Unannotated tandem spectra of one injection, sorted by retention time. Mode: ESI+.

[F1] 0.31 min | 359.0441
strong (>30%): 269.0481 359.0433
medium (5-30%): 62.9824 132.0031 199.9904 204.0242 255.0324 257.0479 287.0586 301.0380
weak (<5%): 134.0188 138.0524 146.0187 315.0535

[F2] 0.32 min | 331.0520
strong (>30%): 225.0544 243.0649 287.0547 305.0652 331.0505
medium (5-30%): 56.9649 96.9221 125.1075 164.0230 181.0646 199.0753 217.0859 261.0757 269.0442

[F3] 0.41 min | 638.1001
strong (>30%): 132.0656 160.0603 293.0975
weak (<5%): 293.1282

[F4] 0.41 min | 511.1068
strong (>30%): 287.0554 331.0444
medium (5-30%): 225.0535 243.0656 269.0444 296.0571 305.0657

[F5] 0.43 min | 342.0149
strong (>30%): 342.0151
medium (5-30%): 58.0659 91.9252 99.0920 149.8197 228.0561 254.0355 298.0252 305.3160
weak (<5%): 79.0330 113.1077

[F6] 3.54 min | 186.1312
strong (>30%): 61.0112 79.0216 93.0370 163.1147
medium (5-30%): 62.9906 75.0267 77.0060 81.0009 84.9604 95.0163 107.0526 121.0687 145.1043

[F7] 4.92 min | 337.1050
strong (>30%): 337.1044
weak (<5%): 82.8685

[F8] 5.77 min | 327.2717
strong (>30%): 95.0164 327.2724
medium (5-30%): 76.8883 77.0060 82.0801 263.8909

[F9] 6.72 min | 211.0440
strong (>30%): 119.9573 137.9675 152.0066
medium (5-30%): 151.0110 168.0771 169.0810 169.9845 187.9950 194.0174
weak (<5%): 160.9834 170.0301 211.0433

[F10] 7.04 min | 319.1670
strong (>30%): 319.1660
medium (5-30%): 76.8977 107.0369 313.8714
weak (<5%): 58.0210 59.9426 71.0014

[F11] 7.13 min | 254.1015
strong (>30%): 195.0131 254.1007
medium (5-30%): 76.8989 151.9411

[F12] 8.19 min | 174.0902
strong (>30%): 174.0899
medium (5-30%): 76.8883 92.0373 133.0634
weak (<5%): 77.1084 133.0543 147.0782

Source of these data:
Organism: Homo sapiens
Mass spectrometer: Q Exactive
Run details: time: visit T2; treatment: anti-inflammatory diet; material: blood plasma; clinical group: rheumatoid arthritis; method: C18 reverse phase, ESI positive, Q Exactive; extract: methanol-water (1:1)
Project: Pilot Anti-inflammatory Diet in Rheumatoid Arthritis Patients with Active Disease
